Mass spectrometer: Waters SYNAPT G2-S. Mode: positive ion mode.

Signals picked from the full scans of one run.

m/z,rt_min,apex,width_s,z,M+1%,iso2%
301.138,7.23,7.5e2,25,-,-,-
229.195,7.23,6.4e2,20,-,-,-
399.215,7.23,6.1e2,20,-,-,-
285.144,7.32,1.8e3,29,-,-,-
401.229,7.32,1.5e3,20,-,-,-
373.234,7.32,5.2e2,42,-,-,-
156.891,7.32,4.6e2,45,-,-,-
339.177,7.37,1.8e3,24,-,-,-
140.068,7.37,1.6e3,90,-,-,-
287.161,7.37,1.3e3,29,-,-,-
205.122,7.37,1.0e3,32,-,-,-
125.987,7.37,9.4e2,78,-,-,-
341.173,7.37,8.5e2,12,-,-,-
321.200,7.37,7.9e2,32,-,-,-
166.084,7.37,6.6e2,41,-,-,-
383.331,7.37,4.8e2,20,-,-,-
197.916,7.37,4.5e2,40,-,-,-
507.255,7.43,1.0e3,24,-,-,-
251.162,7.43,1.0e3,58,-,-,-
271.062,7.43,6.5e2,45,-,-,-
277.144,7.43,6.5e2,37,-,-,-
405.224,7.51,1.3e3,17,-,-,-
257.113,7.51,8.8e2,20,-,-,-
309.208,7.51,6.7e2,42,-,-,-
307.225,7.51,3.5e2,41,-,-,-
115.964,7.57,1.8e3,118,-,-,-
365.267,7.57,1.7e3,37,-,-,-
355.188,7.57,8.3e2,57,-,-,-
331.224,7.57,7.9e2,20,-,-,-
311.219,7.57,7.6e2,21,-,-,-
339.214,7.57,7.3e2,57,-,-,-
321.240,7.57,6.4e2,85,-,-,-
389.229,7.65,8.0e2,20,-,-,-
126.960,7.65,5.9e2,72,-,-,-
138.054,7.65,4.6e2,37,-,-,-
110.009,7.65,4.2e2,52,-,-,-
288.921,7.65,3.7e2,78,-,-,-
363.250,7.71,1.7e3,17,-,-,-
329.229,7.71,1.4e3,12,-,-,-
367.209,7.71,1.1e3,20,-,-,-
325.174,7.71,9.3e2,13,-,-,-
322.273,7.71,7.4e2,15,-,-,-
323.256,7.71,6.3e2,28,-,-,-
319.191,7.71,4.6e2,45,-,-,-
230.143,7.71,4.5e2,32,-,-,-
305.247,7.71,3.6e2,33,-,-,-
245.149,7.71,3.5e2,28,-,-,-
280.096,7.71,3.3e2,52,-,-,-
345.202,7.79,7.3e2,52,-,-,-
251.196,7.79,3.7e2,28,-,-,-
375.250,7.79,3.4e2,33,-,-,-
143.981,7.79,3.1e2,52,-,-,-
385.178,7.85,1.3e3,28,-,-,-
124.965,7.85,1.0e3,105,-,-,-
117.960,7.85,8.0e2,94,-,-,-
314.086,7.91,9.2e2,28,-,-,-
172.152,7.91,1.9e2,25,-,-,-
427.258,7.99,9.1e2,73,-,-,-
112.967,7.99,5.1e2,90,-,-,-
237.147,7.99,4.3e2,32,-,-,-
259.166,7.99,3.6e2,32,-,-,-
186.185,7.99,3.5e2,36,-,-,-
351.252,7.99,3.0e2,57,-,-,-
117.070,8.04,1.4e3,52,-,-,-
245.048,8.04,1.4e3,25,-,-,-
351.214,8.04,1.0e3,21,-,-,-
243.211,8.04,9.2e2,62,-,-,-
221.152,8.04,8.6e2,25,-,-,-
343.189,8.04,7.8e2,28,-,-,-
100.510,8.04,4.9e2,82,-,-,-
323.162,8.04,2.5e2,21,-,-,-
123.091,8.04,2.0e2,28,-,-,-
133.974,8.04,1.8e2,36,-,-,-
354.283,8.12,1.9e3,17,-,-,-
436.344,8.12,1.3e3,32,-,-,-
286.310,8.12,9.7e2,32,-,-,-
175.133,8.12,8.8e2,25,-,-,-
311.256,8.12,3.8e2,20,-,-,-
165.991,8.12,3.7e2,77,-,-,-
331.222,8.12,3.6e2,25,-,-,-
221.163,8.12,2.6e2,36,-,-,-
341.206,8.18,3.9e2,36,-,-,-
102.955,8.18,3.7e2,85,-,-,-
293.212,8.18,3.5e2,23,-,-,-
375.214,8.18,3.3e2,20,-,-,-
149.024,8.18,3.1e2,17,-,-,-
200.201,8.26,1.6e3,23,-,-,-
315.194,8.26,1.4e3,20,-,-,-
325.198,8.26,9.7e2,33,-,-,-
301.140,8.26,8.6e2,15,-,-,-
329.209,8.26,4.8e2,64,-,-,-
332.139,8.26,3.9e2,43,-,-,-
293.170,8.26,3.7e2,28,-,-,-
132.056,8.26,3.7e2,60,-,-,-
167.987,8.26,2.3e2,23,-,-,-
181.073,8.26,2.3e2,57,-,-,-
265.141,8.26,2.3e2,25,-,-,-
343.224,8.32,1.9e3,20,-,-,-
427.250,8.32,8.2e2,25,-,-,-
321.203,8.32,8.0e2,28,-,-,-
